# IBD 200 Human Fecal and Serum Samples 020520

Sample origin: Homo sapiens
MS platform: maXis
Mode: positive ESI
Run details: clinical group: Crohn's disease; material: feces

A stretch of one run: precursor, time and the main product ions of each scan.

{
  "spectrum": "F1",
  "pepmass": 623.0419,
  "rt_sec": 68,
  "peaks": {"393.9699": 198, "413.9780": 123, "415.9726": 152, "455.9894": 164, "457.9826": 67, "475.9927": 186, "477.9880": 375, "540.0051": 999, "541.0068": 98, "558.0172": 319}
}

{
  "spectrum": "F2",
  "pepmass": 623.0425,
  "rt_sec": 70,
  "peaks": {"393.9698": 201, "413.9758": 142, "415.9730": 112, "455.9866": 163, "475.9925": 216, "477.9896": 368, "478.9880": 64, "540.0052": 999, "541.0095": 84, "558.0159": 288}
}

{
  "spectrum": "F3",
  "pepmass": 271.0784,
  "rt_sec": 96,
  "peaks": {"84.9592": 30, "96.0440": 174, "112.0205": 42, "140.0162": 999, "141.0192": 63, "142.0118": 84, "149.0050": 42, "166.0312": 142, "182.0258": 19, "208.0414": 27}
}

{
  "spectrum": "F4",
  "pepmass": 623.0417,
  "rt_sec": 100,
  "peaks": {"331.9532": 96, "393.9702": 170, "413.9768": 107, "415.9709": 111, "455.9866": 155, "475.9936": 195, "477.9896": 354, "540.0057": 884, "558.0162": 257, "623.0325": 999}
}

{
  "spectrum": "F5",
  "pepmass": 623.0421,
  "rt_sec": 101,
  "peaks": {"331.9541": 75, "393.9711": 198, "413.9792": 82, "415.9726": 156, "455.9857": 171, "475.9939": 181, "477.9896": 328, "540.0068": 999, "541.0098": 109, "558.0184": 331}
}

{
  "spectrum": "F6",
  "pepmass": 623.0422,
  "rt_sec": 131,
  "peaks": {"331.9542": 93, "393.9714": 148, "413.9792": 119, "415.9744": 107, "455.9876": 169, "475.9924": 194, "477.9889": 328, "540.0058": 999, "541.0090": 133, "558.0164": 306}
}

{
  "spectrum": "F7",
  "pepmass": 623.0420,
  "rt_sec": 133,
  "peaks": {"351.9580": 83, "393.9699": 185, "413.9758": 103, "415.9738": 95, "455.9872": 150, "475.9915": 170, "477.9893": 321, "540.0060": 999, "541.0087": 102, "558.0164": 281}
}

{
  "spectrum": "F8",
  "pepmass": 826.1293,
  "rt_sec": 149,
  "peaks": {"188.0707": 314, "189.0749": 75, "205.0977": 149, "325.1143": 42, "622.0278": 999, "623.0318": 130, "624.0370": 38, "644.0001": 43}
}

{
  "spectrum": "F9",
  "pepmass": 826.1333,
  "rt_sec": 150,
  "peaks": {"138.0543": 47, "188.0711": 260, "189.0735": 52, "204.0884": 121, "205.0972": 229, "209.0762": 43, "622.0314": 999, "623.0295": 132, "624.0339": 42, "644.0161": 57}
}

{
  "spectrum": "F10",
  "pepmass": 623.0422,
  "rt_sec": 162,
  "peaks": {"393.9716": 185, "413.9769": 145, "415.9738": 95, "455.9881": 157, "457.9822": 71, "475.9922": 235, "477.9899": 380, "540.0056": 999, "541.0074": 80, "558.0189": 342}
}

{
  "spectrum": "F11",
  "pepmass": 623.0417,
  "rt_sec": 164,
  "peaks": {"393.9702": 144, "413.9774": 108, "415.9720": 109, "455.9867": 182, "475.9953": 131, "477.9880": 319, "540.0068": 875, "541.0067": 100, "558.0164": 238, "623.0324": 999}
}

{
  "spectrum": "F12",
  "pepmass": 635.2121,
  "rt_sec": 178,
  "peaks": {"110.0699": 198, "122.0704": 999, "123.0765": 247, "124.0860": 281, "221.1387": 111, "282.1145": 154, "443.1351": 134, "444.1413": 115, "461.1500": 216, "617.1950": 257}
}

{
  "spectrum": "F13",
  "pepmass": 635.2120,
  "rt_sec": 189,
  "peaks": {"110.0699": 160, "122.0701": 999, "123.0764": 344, "124.0861": 490, "282.1109": 205, "461.1469": 215, "462.1512": 132, "589.1953": 484, "590.1999": 193, "617.1889": 304}
}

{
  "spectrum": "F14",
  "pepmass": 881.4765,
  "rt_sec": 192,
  "peaks": {"461.1920": 70, "558.2473": 124, "626.2028": 55, "637.2873": 110, "655.2925": 999, "656.3000": 530, "657.2952": 58, "881.4662": 240}
}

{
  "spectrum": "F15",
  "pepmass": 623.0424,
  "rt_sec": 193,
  "peaks": {"331.9544": 75, "393.9691": 207, "413.9764": 110, "415.9724": 139, "455.9890": 207, "475.9949": 213, "477.9884": 353, "540.0071": 999, "541.0078": 172, "558.0176": 406}
}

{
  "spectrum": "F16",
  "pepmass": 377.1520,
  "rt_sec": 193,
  "peaks": {"172.0862": 270, "173.0881": 24, "198.0651": 113, "199.0683": 24, "200.0838": 72, "216.0762": 128, "226.0618": 27, "243.0867": 999, "244.0916": 101, "359.1347": 24}
}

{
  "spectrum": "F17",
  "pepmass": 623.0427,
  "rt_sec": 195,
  "peaks": {"331.9537": 78, "393.9712": 133, "413.9783": 136, "415.9714": 117, "455.9901": 154, "475.9930": 228, "477.9894": 454, "540.0046": 999, "541.0087": 127, "558.0161": 313}
}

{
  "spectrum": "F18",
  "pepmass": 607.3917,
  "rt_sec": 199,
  "peaks": {"169.1341": 255, "197.1268": 621, "198.1315": 120, "213.1237": 999, "214.1283": 190, "296.1967": 975, "297.1994": 228, "367.2705": 117, "393.2495": 95, "395.2652": 312}
}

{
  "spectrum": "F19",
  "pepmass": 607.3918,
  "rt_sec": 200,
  "peaks": {"116.0708": 77, "169.1330": 249, "197.1281": 636, "198.1322": 77, "213.1230": 999, "214.1277": 99, "296.1957": 824, "297.2002": 150, "367.2696": 129, "395.2653": 207}
}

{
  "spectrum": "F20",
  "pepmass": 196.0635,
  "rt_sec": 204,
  "peaks": {"65.0380": 200, "74.9324": 65, "77.0372": 43, "93.0331": 136, "107.0480": 287, "108.0537": 34, "121.0292": 999, "122.0320": 54, "134.9437": 35, "135.0435": 127}
}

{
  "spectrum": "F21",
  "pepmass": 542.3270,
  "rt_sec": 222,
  "peaks": {"70.0641": 45, "86.0960": 67, "155.0820": 80, "173.0916": 176, "183.0759": 80, "201.0875": 126, "229.1531": 999, "230.1577": 86, "400.9511": 55}
}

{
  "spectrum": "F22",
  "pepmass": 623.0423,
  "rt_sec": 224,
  "peaks": {"331.9515": 99, "393.9703": 175, "413.9778": 121, "415.9713": 153, "455.9874": 187, "475.9939": 259, "477.9912": 397, "540.0075": 999, "541.0081": 121, "558.0165": 289}
}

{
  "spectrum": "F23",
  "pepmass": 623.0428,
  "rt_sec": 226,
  "peaks": {"331.9540": 83, "393.9701": 155, "413.9772": 117, "415.9737": 86, "455.9883": 157, "475.9935": 191, "477.9898": 415, "540.0061": 999, "541.0112": 118, "558.0165": 324}
}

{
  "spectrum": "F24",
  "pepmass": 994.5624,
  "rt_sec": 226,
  "peaks": {"671.3102": 56, "734.4099": 40, "768.3783": 999, "769.3766": 469, "770.3755": 128, "863.4343": 48}
}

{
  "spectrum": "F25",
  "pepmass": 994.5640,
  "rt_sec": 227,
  "peaks": {"209.0775": 41, "671.3417": 55, "768.3773": 999, "769.3846": 300, "770.3869": 142}
}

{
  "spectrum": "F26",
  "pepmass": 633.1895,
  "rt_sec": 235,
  "peaks": {"85.0268": 14, "303.0882": 20, "331.0988": 120, "332.0977": 17, "337.0543": 23, "483.1149": 54, "484.1126": 26, "487.1079": 23, "607.6640": 12, "633.1802": 999}
}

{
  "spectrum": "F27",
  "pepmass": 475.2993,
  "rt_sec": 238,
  "peaks": {"70.0656": 328, "71.0683": 26, "72.0819": 101, "120.0797": 413, "121.0828": 38, "183.1459": 53, "219.1481": 125, "220.1496": 36, "229.1537": 999, "230.1582": 107}
}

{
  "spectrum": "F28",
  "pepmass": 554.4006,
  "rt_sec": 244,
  "peaks": {"70.0640": 165, "86.0962": 151, "183.1538": 63, "197.1273": 69, "199.1802": 562, "227.1741": 585, "228.1795": 75, "229.1550": 999, "230.1586": 104, "328.2227": 89}
}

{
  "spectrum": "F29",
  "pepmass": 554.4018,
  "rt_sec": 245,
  "peaks": {"70.0650": 283, "86.0965": 286, "197.1268": 68, "199.1795": 408, "200.1805": 58, "227.1754": 544, "228.1802": 88, "229.1541": 999, "230.1565": 70, "387.1552": 58}
}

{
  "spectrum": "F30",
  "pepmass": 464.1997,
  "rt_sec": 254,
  "peaks": {"86.0965": 68, "120.0803": 121, "121.0843": 62, "137.0587": 309, "152.1091": 67, "175.0778": 72, "203.0709": 999, "204.0727": 121, "288.1582": 697, "289.1606": 134}
}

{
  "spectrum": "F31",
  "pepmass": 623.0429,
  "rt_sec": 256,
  "peaks": {"331.9541": 99, "393.9714": 137, "413.9747": 96, "415.9711": 137, "455.9862": 162, "475.9931": 181, "477.9893": 345, "540.0049": 999, "541.0107": 137, "558.0168": 361}
}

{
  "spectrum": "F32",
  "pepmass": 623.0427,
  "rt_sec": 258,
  "peaks": {"331.9544": 71, "393.9702": 168, "413.9751": 120, "415.9747": 113, "455.9865": 199, "475.9928": 230, "477.9892": 405, "540.0075": 999, "541.0062": 100, "558.0164": 308}
}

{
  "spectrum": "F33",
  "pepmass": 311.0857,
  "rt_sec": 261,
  "peaks": {"92.0491": 546, "108.0440": 675, "127.0486": 72, "141.0520": 123, "154.0618": 112, "156.0119": 209, "156.0760": 999, "173.0568": 114, "218.0230": 76, "245.1036": 86}
}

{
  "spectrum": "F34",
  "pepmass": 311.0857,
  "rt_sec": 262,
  "peaks": {"65.0394": 79, "92.0487": 502, "108.0439": 696, "141.0519": 152, "154.0612": 144, "156.0103": 235, "156.0761": 999, "157.0797": 88, "173.0582": 113, "245.1024": 77}
}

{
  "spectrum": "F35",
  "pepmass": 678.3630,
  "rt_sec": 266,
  "peaks": {"208.0649": 71, "227.1444": 66, "319.2407": 72, "337.2521": 310, "338.2579": 110, "462.2668": 999, "463.2676": 355, "464.2784": 66, "481.2714": 90, "499.2892": 91}
}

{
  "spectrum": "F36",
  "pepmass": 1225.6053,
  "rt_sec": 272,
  "peaks": {"309.1184": 237, "413.3062": 305, "431.3148": 999, "432.3149": 288, "433.3208": 105, "471.1773": 90, "575.3593": 162, "593.3704": 637, "594.3706": 142, "739.4390": 92}
}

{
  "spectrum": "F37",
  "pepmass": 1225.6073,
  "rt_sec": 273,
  "peaks": {"309.1174": 105, "413.3050": 216, "414.3084": 90, "431.3147": 999, "432.3184": 236, "471.1676": 68, "575.3639": 85, "593.3693": 268, "594.3701": 88, "739.4247": 49}
}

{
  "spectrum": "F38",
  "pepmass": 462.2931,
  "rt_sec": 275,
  "peaks": {"119.0847": 83, "157.1007": 92, "209.1318": 999, "210.1350": 150, "227.1449": 118, "239.1420": 80, "315.2127": 151, "333.2209": 139, "351.2284": 111, "426.2660": 137}
}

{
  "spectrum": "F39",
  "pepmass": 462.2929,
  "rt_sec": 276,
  "peaks": {"119.0819": 62, "173.0932": 68, "199.1490": 108, "209.1317": 999, "210.1320": 220, "223.1481": 61, "227.1429": 145, "333.2221": 175, "351.2351": 104, "408.2494": 69}
}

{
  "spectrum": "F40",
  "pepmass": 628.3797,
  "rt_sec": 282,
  "peaks": {"158.0813": 49, "213.1612": 60, "227.1445": 73, "319.2411": 128, "337.2520": 382, "338.2547": 92, "412.2843": 999, "413.2872": 336, "430.2962": 301, "431.2974": 103}
}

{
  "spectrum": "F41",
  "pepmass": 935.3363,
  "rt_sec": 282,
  "peaks": {"554.2549": 51, "560.2714": 57, "561.2645": 51, "583.2561": 695, "584.2600": 208, "585.2628": 93, "741.2877": 134, "759.2876": 999, "760.2906": 348, "761.2915": 177}
}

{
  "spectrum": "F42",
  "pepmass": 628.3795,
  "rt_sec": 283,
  "peaks": {"213.1615": 68, "227.1447": 71, "319.2453": 85, "337.2514": 447, "338.2565": 150, "412.2865": 999, "413.2901": 233, "430.2924": 252, "431.2975": 71, "560.2598": 60}
}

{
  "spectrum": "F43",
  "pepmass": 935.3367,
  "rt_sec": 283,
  "peaks": {"311.1192": 54, "560.2618": 204, "561.2733": 82, "583.2483": 369, "584.2526": 204, "585.2602": 82, "741.2764": 174, "759.2859": 999, "760.2899": 398, "761.2950": 97}
}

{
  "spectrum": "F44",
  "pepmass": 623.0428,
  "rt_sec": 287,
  "peaks": {"331.9567": 114, "393.9700": 245, "413.9775": 90, "415.9710": 126, "455.9868": 166, "475.9946": 195, "477.9897": 407, "540.0067": 999, "541.0121": 72, "558.0179": 325}
}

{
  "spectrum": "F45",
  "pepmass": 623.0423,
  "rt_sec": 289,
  "peaks": {"331.9525": 107, "393.9709": 136, "413.9812": 88, "415.9755": 123, "455.9860": 164, "475.9947": 138, "477.9895": 340, "540.0049": 999, "541.0120": 111, "558.0197": 273}
}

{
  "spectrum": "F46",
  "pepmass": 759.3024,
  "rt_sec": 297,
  "peaks": {"297.1233": 374, "298.1260": 111, "455.1377": 155, "473.1591": 301, "474.1687": 109, "583.2532": 999, "584.2606": 399, "626.2534": 124, "741.2771": 773, "742.2596": 120}
}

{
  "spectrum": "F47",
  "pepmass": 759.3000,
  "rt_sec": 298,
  "peaks": {"297.1231": 189, "298.1259": 36, "473.1620": 34, "524.2415": 15, "583.2556": 999, "584.2578": 417, "585.2589": 85, "625.2729": 21, "741.2769": 107, "742.2781": 46}
}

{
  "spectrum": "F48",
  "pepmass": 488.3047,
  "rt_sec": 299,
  "peaks": {"80.9473": 415, "223.1073": 223, "413.2776": 380, "470.2910": 607, "471.2943": 521, "486.2888": 999}
}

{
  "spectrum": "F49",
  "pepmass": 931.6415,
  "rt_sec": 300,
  "peaks": {"337.2533": 88, "412.2848": 796, "413.2893": 222, "430.2952": 999, "431.2990": 277, "448.3059": 558, "449.3087": 154, "466.3162": 968, "467.3201": 297, "931.6285": 59}
}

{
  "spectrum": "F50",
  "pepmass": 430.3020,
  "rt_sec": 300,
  "peaks": {"158.0814": 368, "185.1321": 318, "199.1485": 501, "209.1324": 873, "211.1479": 315, "213.1626": 573, "227.1421": 707, "319.2426": 602, "337.2529": 999, "412.2841": 830}
}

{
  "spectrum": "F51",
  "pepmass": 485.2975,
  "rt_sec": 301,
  "peaks": {"319.2413": 113, "337.2520": 396, "338.2579": 101, "412.2847": 999, "413.2867": 315, "414.2905": 69, "430.2955": 305, "431.2977": 87, "448.3044": 78, "470.2865": 101}
}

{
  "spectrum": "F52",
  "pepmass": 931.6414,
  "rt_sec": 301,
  "peaks": {"337.2526": 99, "412.2846": 866, "413.2883": 247, "430.2949": 999, "431.2985": 243, "448.3054": 506, "449.3088": 154, "466.3157": 792, "467.3192": 217, "468.3217": 42}
}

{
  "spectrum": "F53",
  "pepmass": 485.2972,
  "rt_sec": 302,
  "peaks": {"209.1327": 46, "319.2391": 62, "337.2528": 230, "338.2541": 57, "412.2846": 999, "413.2854": 276, "430.2938": 244, "431.2996": 78, "448.3045": 51, "470.2869": 73}
}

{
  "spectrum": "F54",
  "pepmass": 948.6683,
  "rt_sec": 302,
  "peaks": {"412.2850": 65, "430.2934": 85, "431.3018": 33, "448.3073": 53, "466.3163": 288, "467.3223": 74, "488.2986": 999, "489.3019": 174, "490.3004": 20, "931.6341": 25}
}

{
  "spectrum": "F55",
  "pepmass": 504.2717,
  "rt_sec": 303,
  "peaks": {"209.0788": 212, "439.7368": 137, "450.2515": 223, "486.2545": 999, "487.2640": 221}
}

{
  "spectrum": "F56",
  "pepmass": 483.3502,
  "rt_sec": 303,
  "peaks": {"158.0800": 269, "199.1471": 154, "213.1645": 172, "227.1449": 183, "319.2391": 249, "337.2527": 514, "338.2549": 183, "412.2842": 999, "413.2745": 406, "470.2871": 488}
}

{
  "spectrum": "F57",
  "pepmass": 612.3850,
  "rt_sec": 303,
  "peaks": {"145.1002": 92, "158.0813": 94, "197.0776": 104, "201.1674": 178, "215.1795": 135, "339.2672": 289, "414.3008": 999, "415.3007": 294, "504.2659": 118, "609.3442": 167}
}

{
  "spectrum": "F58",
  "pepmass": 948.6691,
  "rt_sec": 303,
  "peaks": {"412.2834": 59, "430.2907": 50, "431.3003": 45, "448.3134": 56, "449.3045": 46, "466.3166": 289, "467.3138": 41, "488.2998": 999, "489.2999": 270, "510.2719": 53}
}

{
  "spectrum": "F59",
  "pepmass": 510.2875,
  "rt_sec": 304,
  "peaks": {"139.0777": 40, "267.1225": 67, "307.1249": 34, "335.2110": 32, "456.2462": 77, "457.2518": 64, "474.2655": 171, "488.3074": 62, "508.2561": 49, "510.2816": 999}
}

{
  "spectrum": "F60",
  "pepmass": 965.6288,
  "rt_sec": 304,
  "peaks": {"337.2529": 92, "412.2842": 761, "413.2869": 260, "430.2965": 999, "431.2963": 317, "448.3070": 701, "464.2817": 135, "465.2904": 90, "466.3151": 717, "467.3216": 134}
}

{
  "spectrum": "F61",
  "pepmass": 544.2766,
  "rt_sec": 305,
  "peaks": {"123.0404": 528, "140.0665": 337, "209.0778": 435, "251.1201": 337, "510.2743": 889, "511.2418": 360, "511.2921": 534, "526.2540": 999, "527.2658": 372, "542.2413": 680}
}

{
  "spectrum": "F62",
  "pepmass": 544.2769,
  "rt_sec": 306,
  "peaks": {"123.0416": 530, "510.2743": 741, "523.2474": 421, "526.2631": 999, "527.2573": 571, "542.2405": 768}
}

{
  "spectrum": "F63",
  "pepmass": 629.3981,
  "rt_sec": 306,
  "peaks": {"307.2438": 198, "325.2523": 999, "326.2558": 299, "343.2622": 515, "363.3041": 210, "381.3139": 558, "382.3157": 292, "399.3244": 658, "417.3351": 234, "557.3560": 197}
}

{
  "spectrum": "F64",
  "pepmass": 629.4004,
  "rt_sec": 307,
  "peaks": {"307.2444": 340, "325.2516": 905, "326.2556": 327, "343.2642": 406, "363.3025": 295, "381.3138": 999, "382.3168": 378, "399.3252": 893, "417.3370": 410, "557.3465": 276}
}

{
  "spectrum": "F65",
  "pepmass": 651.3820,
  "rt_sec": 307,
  "peaks": {"475.3365": 999, "476.3427": 362, "477.3473": 63, "544.2615": 89, "596.1984": 94}
}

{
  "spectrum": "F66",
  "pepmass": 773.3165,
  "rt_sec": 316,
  "peaks": {"311.1347": 90, "473.1457": 74, "538.2461": 61, "597.2734": 120, "598.2995": 67, "639.2805": 87, "711.3167": 69, "755.2983": 206, "756.3022": 100, "773.3052": 999}
}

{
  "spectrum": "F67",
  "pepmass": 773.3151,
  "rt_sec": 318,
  "peaks": {"254.1149": 34, "311.1378": 170, "473.1530": 117, "537.2532": 107, "597.2726": 433, "598.2761": 136, "639.2878": 78, "755.2912": 156, "756.2892": 74, "773.3039": 999}
}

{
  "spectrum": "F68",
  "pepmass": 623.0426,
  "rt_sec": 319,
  "peaks": {"331.9545": 82, "393.9710": 151, "413.9797": 106, "415.9695": 120, "455.9863": 139, "475.9927": 147, "477.9894": 322, "540.0049": 999, "541.0061": 110, "558.0171": 349}
}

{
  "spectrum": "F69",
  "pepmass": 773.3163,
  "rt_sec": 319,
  "peaks": {"297.1226": 46, "311.1389": 77, "312.1347": 26, "473.1544": 40, "537.2523": 28, "597.2719": 999, "598.2737": 400, "599.2772": 72, "755.2910": 59, "756.2902": 59}
}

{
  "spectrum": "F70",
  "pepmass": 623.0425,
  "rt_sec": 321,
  "peaks": {"331.9542": 98, "393.9698": 213, "413.9774": 112, "415.9717": 139, "455.9889": 146, "475.9937": 180, "477.9893": 394, "540.0062": 999, "541.0080": 124, "558.0159": 326}
}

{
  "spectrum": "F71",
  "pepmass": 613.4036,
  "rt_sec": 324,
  "peaks": {"113.0964": 88, "215.1799": 174, "283.2426": 86, "365.3253": 78, "383.3313": 999, "384.3371": 165, "401.3390": 251, "402.3625": 76, "610.3426": 218, "611.3463": 110}
}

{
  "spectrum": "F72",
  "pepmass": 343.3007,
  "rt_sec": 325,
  "peaks": {"85.1001": 41, "95.0848": 44, "109.1005": 69, "183.1737": 108, "184.1820": 49, "240.2320": 999, "241.2348": 132}
}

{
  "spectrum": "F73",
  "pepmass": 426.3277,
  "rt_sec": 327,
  "peaks": {"145.1041": 159, "199.1448": 81, "201.1681": 79, "213.1619": 90, "227.1803": 91, "245.1530": 94, "273.1834": 100, "355.2634": 999, "356.2662": 241, "373.2745": 78}
}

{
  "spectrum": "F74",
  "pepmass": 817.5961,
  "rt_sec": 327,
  "peaks": {"181.0816": 30, "319.2461": 29, "337.2462": 32, "355.2129": 27, "355.2621": 955, "356.2660": 299, "373.2728": 999, "374.2779": 297, "375.2831": 71, "817.5978": 42}
}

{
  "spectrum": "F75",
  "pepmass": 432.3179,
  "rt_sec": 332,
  "peaks": {"133.1004": 653, "135.1160": 627, "147.1170": 661, "161.1320": 604, "201.1640": 894, "213.1633": 571, "215.1797": 589, "321.2576": 615, "339.2667": 999, "414.3005": 753}
}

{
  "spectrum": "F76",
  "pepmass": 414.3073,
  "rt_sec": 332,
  "peaks": {"107.0855": 560, "109.1010": 424, "133.1011": 546, "145.1025": 443, "159.1161": 683, "161.1325": 460, "201.1625": 999, "215.1790": 651, "321.2593": 551, "339.2682": 528}
}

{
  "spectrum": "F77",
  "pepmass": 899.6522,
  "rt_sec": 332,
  "peaks": {"158.0819": 15, "339.2688": 33, "414.3007": 999, "415.3045": 283, "416.3087": 50, "432.3112": 464, "433.3153": 147, "434.3156": 23, "450.3210": 90, "451.3260": 33}
}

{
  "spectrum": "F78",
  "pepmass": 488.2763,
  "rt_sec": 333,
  "peaks": {"123.0416": 260, "426.2602": 522, "427.2698": 233, "444.2759": 421, "452.2432": 502, "452.7473": 168, "462.2912": 146, "463.2908": 226, "470.2521": 999, "471.2629": 309}
}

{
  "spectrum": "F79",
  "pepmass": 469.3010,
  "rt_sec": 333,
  "peaks": {"158.0816": 65, "201.1631": 114, "215.1797": 93, "339.2690": 160, "340.2704": 63, "397.2719": 70, "414.3010": 999, "415.3030": 272, "452.2457": 63, "454.2885": 195}
}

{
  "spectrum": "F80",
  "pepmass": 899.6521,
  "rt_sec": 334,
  "peaks": {"201.1623": 15, "339.2685": 37, "414.3006": 999, "415.3044": 288, "416.3060": 46, "432.3109": 440, "433.3126": 125, "434.3191": 22, "450.3215": 77, "451.3214": 19}
}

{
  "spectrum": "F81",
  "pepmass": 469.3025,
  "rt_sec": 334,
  "peaks": {"158.0785": 71, "189.1626": 60, "201.1629": 78, "321.2564": 66, "339.2660": 290, "396.2880": 64, "414.3000": 999, "415.3030": 419, "432.3093": 101, "454.2913": 160}
}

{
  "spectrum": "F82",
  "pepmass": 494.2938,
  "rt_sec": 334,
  "peaks": {"93.0689": 168, "169.0844": 230, "197.0896": 161, "263.2385": 154, "265.1113": 178, "293.1428": 163, "319.2243": 999, "319.7335": 137, "320.2299": 237}
}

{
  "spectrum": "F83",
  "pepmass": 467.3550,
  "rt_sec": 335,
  "peaks": {"158.0790": 310, "201.1665": 369, "215.1770": 513, "321.2512": 353, "339.2670": 900, "396.2865": 304, "414.2991": 999, "415.3013": 353, "454.2864": 298, "454.3128": 283}
}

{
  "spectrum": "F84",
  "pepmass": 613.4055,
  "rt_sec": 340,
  "peaks": {"227.1787": 90, "365.3201": 999, "366.3249": 286, "367.3274": 80, "383.3306": 507, "384.3347": 133, "401.3425": 105, "559.3633": 107, "560.3593": 65, "610.3456": 158}
}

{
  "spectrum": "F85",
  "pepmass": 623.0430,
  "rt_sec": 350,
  "peaks": {"393.9669": 169, "413.9771": 120, "415.9728": 100, "455.9863": 192, "457.9823": 72, "475.9956": 244, "477.9906": 342, "540.0057": 999, "541.0077": 146, "558.0165": 292}
}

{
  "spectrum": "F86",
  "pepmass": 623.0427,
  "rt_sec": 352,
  "peaks": {"331.9559": 92, "393.9711": 161, "413.9780": 97, "415.9714": 131, "455.9869": 141, "475.9950": 195, "477.9901": 397, "540.0053": 999, "541.0118": 109, "558.0158": 296}
}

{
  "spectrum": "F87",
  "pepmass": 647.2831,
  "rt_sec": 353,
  "peaks": {"205.0953": 99, "255.1116": 98, "273.1216": 102, "299.1382": 999, "300.1412": 199, "301.1174": 164, "327.1333": 90, "331.1274": 86, "413.1656": 84, "441.1669": 200}
}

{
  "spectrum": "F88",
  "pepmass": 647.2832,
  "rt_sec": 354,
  "peaks": {"255.1132": 100, "273.1218": 87, "299.1380": 999, "300.1411": 366, "301.1168": 98, "331.1272": 71, "441.1655": 168, "443.1783": 112, "515.2197": 63, "644.0174": 67}
}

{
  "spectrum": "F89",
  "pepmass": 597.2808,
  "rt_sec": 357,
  "peaks": {"279.1164": 43, "285.1229": 49, "297.1230": 999, "298.1270": 172, "299.1375": 113, "311.1378": 938, "312.1396": 192, "313.1506": 80, "465.2334": 54, "579.2563": 49}
}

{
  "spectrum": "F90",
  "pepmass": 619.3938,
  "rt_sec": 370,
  "peaks": {"351.9622": 76, "393.9686": 89, "413.9779": 109, "415.9718": 92, "455.9911": 180, "475.9974": 155, "477.9903": 285, "540.0049": 999, "541.0109": 92, "558.0198": 295}
}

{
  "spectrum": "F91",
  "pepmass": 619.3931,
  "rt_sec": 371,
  "peaks": {"331.9522": 76, "351.9576": 72, "393.9718": 175, "413.9752": 90, "415.9688": 78, "455.9886": 210, "475.9944": 203, "477.9880": 333, "540.0052": 999, "558.0166": 307}
}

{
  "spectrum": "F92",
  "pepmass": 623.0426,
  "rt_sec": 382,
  "peaks": {"351.9572": 80, "393.9725": 120, "413.9784": 108, "415.9709": 90, "455.9879": 204, "475.9920": 163, "477.9895": 338, "540.0067": 999, "541.0084": 107, "558.0170": 218}
}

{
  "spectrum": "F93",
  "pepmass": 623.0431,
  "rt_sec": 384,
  "peaks": {"331.9545": 94, "393.9719": 147, "413.9782": 125, "415.9731": 141, "455.9879": 230, "475.9965": 194, "477.9902": 327, "540.0060": 999, "541.0125": 104, "558.0167": 310}
}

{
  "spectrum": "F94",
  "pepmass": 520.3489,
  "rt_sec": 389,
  "peaks": {"86.0959": 136, "104.1067": 382, "124.9993": 117, "166.0607": 26, "184.0730": 999, "185.0773": 66, "258.1064": 34, "337.2715": 47, "502.3322": 41, "520.3412": 95}
}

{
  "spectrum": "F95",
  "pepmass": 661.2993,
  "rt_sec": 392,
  "peaks": {"255.1120": 181, "263.1277": 81, "267.1181": 87, "283.1099": 130, "299.1377": 101, "313.1535": 999, "314.1603": 224, "341.1508": 249, "455.1878": 165, "457.1931": 239}
}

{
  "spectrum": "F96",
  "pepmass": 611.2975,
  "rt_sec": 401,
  "peaks": {"183.0631": 38, "299.1341": 42, "311.1380": 999, "312.1425": 359, "313.1455": 71, "314.1676": 31, "437.1899": 46, "538.2557": 38, "594.2516": 36, "609.3401": 268}
}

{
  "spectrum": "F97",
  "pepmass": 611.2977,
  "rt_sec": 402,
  "peaks": {"253.1322": 37, "267.1167": 33, "285.1242": 80, "311.1389": 999, "312.1423": 284, "313.1526": 89, "537.2457": 50, "593.2772": 32, "594.2578": 42, "609.3381": 166}
}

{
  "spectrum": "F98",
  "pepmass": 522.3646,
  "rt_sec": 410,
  "peaks": {"69.0687": 51, "86.0960": 132, "104.1082": 332, "124.9995": 129, "128.9524": 46, "137.0583": 83, "160.0018": 43, "163.0200": 56, "184.0736": 999}
}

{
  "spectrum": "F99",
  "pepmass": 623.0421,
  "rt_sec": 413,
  "peaks": {"331.9550": 93, "393.9724": 203, "413.9763": 155, "415.9695": 129, "455.9861": 165, "475.9926": 164, "477.9892": 395, "540.0060": 999, "541.0087": 125, "558.0173": 316}
}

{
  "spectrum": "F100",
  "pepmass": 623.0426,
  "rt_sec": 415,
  "peaks": {"331.9543": 74, "393.9681": 175, "413.9748": 101, "415.9738": 135, "455.9852": 228, "475.9930": 182, "477.9879": 429, "540.0054": 999, "541.0073": 100, "558.0165": 283}
}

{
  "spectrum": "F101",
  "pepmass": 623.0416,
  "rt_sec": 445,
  "peaks": {"331.9533": 89, "393.9696": 170, "413.9780": 150, "415.9773": 119, "455.9838": 168, "475.9912": 161, "477.9911": 349, "540.0054": 999, "541.0086": 90, "558.0154": 277}
}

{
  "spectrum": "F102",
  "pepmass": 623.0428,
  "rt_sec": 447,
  "peaks": {"351.9634": 87, "393.9693": 144, "413.9806": 114, "415.9748": 120, "455.9870": 136, "475.9934": 184, "477.9892": 386, "540.0045": 999, "541.0104": 118, "558.0161": 319}
}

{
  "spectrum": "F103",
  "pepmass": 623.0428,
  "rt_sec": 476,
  "peaks": {"331.9516": 132, "393.9705": 138, "413.9797": 100, "415.9703": 102, "455.9870": 141, "475.9908": 176, "477.9897": 458, "540.0070": 999, "541.0085": 127, "558.0146": 364}
}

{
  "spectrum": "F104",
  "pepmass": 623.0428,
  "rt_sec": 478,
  "peaks": {"393.9691": 124, "413.9788": 200, "415.9733": 113, "455.9863": 183, "457.9879": 107, "475.9924": 206, "477.9893": 419, "540.0055": 999, "541.0134": 124, "558.0139": 306}
}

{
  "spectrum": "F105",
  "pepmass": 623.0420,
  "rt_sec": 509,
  "peaks": {"331.9524": 107, "393.9691": 160, "413.9752": 134, "415.9716": 134, "455.9863": 191, "475.9916": 309, "477.9889": 506, "540.0048": 999, "541.0026": 119, "558.0137": 328}
}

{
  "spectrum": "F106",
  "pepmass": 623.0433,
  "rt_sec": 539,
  "peaks": {"331.9496": 62, "393.9722": 118, "413.9779": 96, "415.9739": 132, "455.9874": 83, "475.9948": 148, "477.9895": 293, "540.0052": 999, "541.0094": 89, "558.0153": 302}
}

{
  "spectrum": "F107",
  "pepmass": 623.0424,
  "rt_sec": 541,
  "peaks": {"331.9552": 81, "393.9682": 231, "413.9732": 100, "415.9720": 88, "455.9872": 193, "475.9941": 184, "477.9889": 405, "540.0036": 999, "541.0071": 105, "558.0172": 317}
}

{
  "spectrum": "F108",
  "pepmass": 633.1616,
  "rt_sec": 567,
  "peaks": {"123.0416": 999, "181.0826": 344, "184.8872": 353, "226.9502": 489, "237.1127": 378, "237.1449": 353, "242.8453": 306, "295.1602": 400, "573.5339": 417, "631.5018": 298}
}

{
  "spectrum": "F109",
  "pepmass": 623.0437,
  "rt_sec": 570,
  "peaks": {"351.9549": 97, "393.9655": 211, "413.9737": 154, "415.9746": 130, "455.9968": 116, "475.9938": 145, "477.9895": 377, "540.0083": 999, "541.0098": 94, "558.0193": 322}
}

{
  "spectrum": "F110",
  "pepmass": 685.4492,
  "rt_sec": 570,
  "peaks": {"109.1005": 710, "123.0414": 999, "124.0465": 592, "195.0993": 955, "197.0777": 547, "216.9220": 984, "223.0949": 488, "247.0877": 510, "284.8160": 533, "342.7775": 710}
}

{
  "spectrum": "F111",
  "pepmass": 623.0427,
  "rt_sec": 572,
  "peaks": {"373.9653": 74, "393.9701": 186, "413.9793": 151, "415.9721": 137, "455.9855": 136, "475.9954": 196, "477.9907": 398, "540.0094": 999, "541.0035": 75, "558.0175": 298}
}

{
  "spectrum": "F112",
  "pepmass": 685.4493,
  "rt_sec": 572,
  "peaks": {"80.9464": 383, "123.0427": 999, "153.0463": 405, "181.0804": 422, "216.9225": 660, "226.9486": 522, "253.1112": 660, "311.1816": 472, "323.1502": 388, "351.1759": 428}
}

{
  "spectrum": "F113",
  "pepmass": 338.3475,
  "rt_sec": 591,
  "peaks": {"69.0692": 432, "81.0698": 325, "83.0860": 999, "93.0703": 321, "95.0859": 412, "97.1012": 674, "100.0750": 351, "121.1014": 319, "135.1168": 262, "149.1332": 243}
}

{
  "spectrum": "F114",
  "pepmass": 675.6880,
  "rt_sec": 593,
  "peaks": {"97.1015": 87, "123.1168": 57, "139.1115": 52, "200.9532": 56, "212.2005": 56, "303.3031": 174, "321.3161": 274, "322.3194": 61, "338.3412": 999, "339.3453": 280}
}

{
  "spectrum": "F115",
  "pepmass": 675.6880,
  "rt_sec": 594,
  "peaks": {"95.0853": 50, "97.1007": 67, "114.0908": 39, "135.1165": 52, "149.1320": 45, "303.3057": 147, "321.3157": 220, "322.3185": 78, "338.3416": 999, "339.3460": 222}
}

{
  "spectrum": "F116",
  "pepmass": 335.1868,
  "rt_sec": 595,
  "peaks": {"69.0700": 912, "83.0855": 999, "93.0694": 576, "95.0856": 569, "97.0646": 573, "97.1003": 989, "100.0757": 519, "111.0812": 577, "121.1001": 663, "135.1152": 539}
}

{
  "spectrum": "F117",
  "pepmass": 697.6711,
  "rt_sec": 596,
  "peaks": {"123.0413": 113, "179.0675": 75, "209.0787": 118, "216.9224": 63, "223.0960": 74, "226.9509": 55, "237.1115": 60, "253.1057": 80, "360.3225": 999, "361.3265": 226}
}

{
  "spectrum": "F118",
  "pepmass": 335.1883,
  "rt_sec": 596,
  "peaks": {"69.0700": 939, "81.0703": 584, "83.0855": 945, "93.0702": 999, "95.0853": 774, "97.1007": 975, "100.0749": 577, "107.0851": 722, "111.0804": 589, "121.1012": 605}
}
